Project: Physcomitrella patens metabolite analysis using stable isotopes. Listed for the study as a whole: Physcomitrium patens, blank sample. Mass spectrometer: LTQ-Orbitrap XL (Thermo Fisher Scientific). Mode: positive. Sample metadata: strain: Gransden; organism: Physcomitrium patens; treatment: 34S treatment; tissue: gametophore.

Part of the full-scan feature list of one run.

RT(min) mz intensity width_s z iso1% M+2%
47.88 662.439 1.7e4 19 - - -
47.92 982.647 8.5e4 61 - - -
47.92 537.150 3.7e4 357 1 31 -
47.96 343.332 8.5e4 14 1 21 -
47.96 828.559 2.7e4 137 - - -
47.96 298.274 2.4e4 14 - - -
47.96 832.634 2.3e4 136 - - -
47.96 373.098 2.3e4 412 - - -
48.00 438.285 2.1e4 14 - - -
48.00 338.330 1.8e4 44 - - -
48.07 794.569 3.2e4 62 1 25 -
48.11 854.547 1.2e5 16 1 55 14
48.11 791.479 7.0e4 16 1 56 10
48.11 629.426 3.7e4 16 1 27 -
48.11 831.471 2.7e4 16 1 33 -
48.15 327.271 5.7e4 491 - - -
48.19 704.486 2.4e4 17 1 39 -
48.23 343.332 6.0e4 12 - - -
48.27 338.353 1.8e4 56 - - -
48.31 372.101 3.1e4 465 - - -
48.31 744.481 3.0e4 14 1 36 -
48.31 797.518 2.7e4 71 1 53 -
48.31 368.425 2.2e4 34 1 24 -
48.35 796.476 1.2e5 11 1 38 9
48.35 554.176 1.0e5 298 - - -
48.35 584.418 2.1e4 23 - - -
48.46 279.159 3.0e4 23 - - -
48.50 551.439 1.8e4 41 - - -
48.57 422.348 2.4e4 11 - - -
48.57 689.426 1.7e4 11 - - -
48.61 650.439 8.9e4 48 1 31 10
48.61 560.387 3.1e4 32 1 33 17
48.65 636.424 3.8e4 18 1 39 -
48.65 827.556 3.1e4 167 - - -
48.65 235.153 2.7e4 18 - - -
48.68 826.516 5.7e4 18 1 47 13
48.68 854.548 5.4e4 16 1 45 -
48.68 541.404 4.3e4 68 1 45 -
48.68 791.479 2.5e4 14 1 56 -
48.68 533.415 2.3e4 56 - - -
48.72 378.322 8.6e4 11 1 22 -
48.80 556.173 2.6e4 291 - - -
48.88 724.463 9.5e4 12 1 40 -
48.88 689.426 7.4e4 12 1 33 -
48.88 527.373 6.1e4 12 1 30 -
48.88 825.551 4.9e4 50 1 70 -
48.88 729.419 1.9e4 10 - - -
48.88 987.605 1.8e4 31 1 52 -
48.88 361.274 1.8e4 105 - - -
48.92 567.420 1.0e5 163 - - -
48.92 939.548 8.7e4 24 1 67 17
48.92 670.468 4.4e4 47 1 44 -
48.92 1035.670 2.6e4 34 1 39 -
48.92 700.464 1.9e4 12 - - -
48.96 552.403 7.1e4 19 1 28 -
48.96 1009.586 3.1e4 36 1 58 37
49.00 663.498 7.0e4 39 1 51 14
49.00 359.258 1.7e4 36 - - -
49.04 684.424 1.1e5 14 1 42 7
49.04 838.523 8.5e4 14 1 50 14
49.04 784.594 2.3e4 122 - - -
49.04 772.476 1.9e4 14 - - -
49.12 495.427 2.4e4 12 - - -
49.16 540.485 2.2e4 12 - - -
49.16 481.353 1.9e4 17 - - -
49.20 660.432 1.1e5 17 1 40 7
49.20 496.448 1.8e4 10 - - -
49.24 714.479 2.9e4 15 1 46 -
49.28 603.430 9.2e4 32 1 44 100
49.28 738.516 5.9e4 27 1 45 21
49.28 559.436 1.9e4 27 1 41 -
49.33 932.631 1.4e5 62 1 53 15
49.33 766.547 9.0e4 27 1 47 20
49.33 607.438 5.5e4 27 1 41 27
49.33 812.625 3.2e4 98 1 49 -
49.33 592.502 1.7e4 49 - - -
49.41 937.587 3.2e4 57 1 57 25
49.45 375.322 1.0e5 12 1 21 -
49.49 982.647 8.4e4 37 1 61 -
49.49 954.615 8.3e4 37 1 59 31
49.49 226.159 4.7e4 12 - - -
49.53 959.571 1.9e4 35 - - -
49.62 482.311 2.1e4 23 - - -
49.66 636.432 4.1e4 20 1 37 -
49.66 608.400 1.7e4 23 - - -
49.70 880.563 1.9e4 13 - - -
49.78 814.523 3.2e4 25 1 55 -
49.83 726.471 1.4e5 20 1 43 9
49.83 888.620 6.4e4 35 1 56 25
49.83 466.316 4.2e4 15 1 28 -
49.83 860.588 3.0e4 35 1 51 -
49.83 667.177 2.4e4 239 - - -
49.83 660.424 2.2e4 20 1 41 -
49.83 864.620 1.8e4 28 1 54 -
49.91 310.310 1.1e5 25 1 20 -
49.91 438.270 1.9e4 261 - - -
49.95 706.502 2.4e4 30 1 41 74
49.95 728.495 2.3e4 18 - - -
49.99 715.592 3.7e4 141 1 29 -
49.99 990.621 3.6e4 37 1 27 -
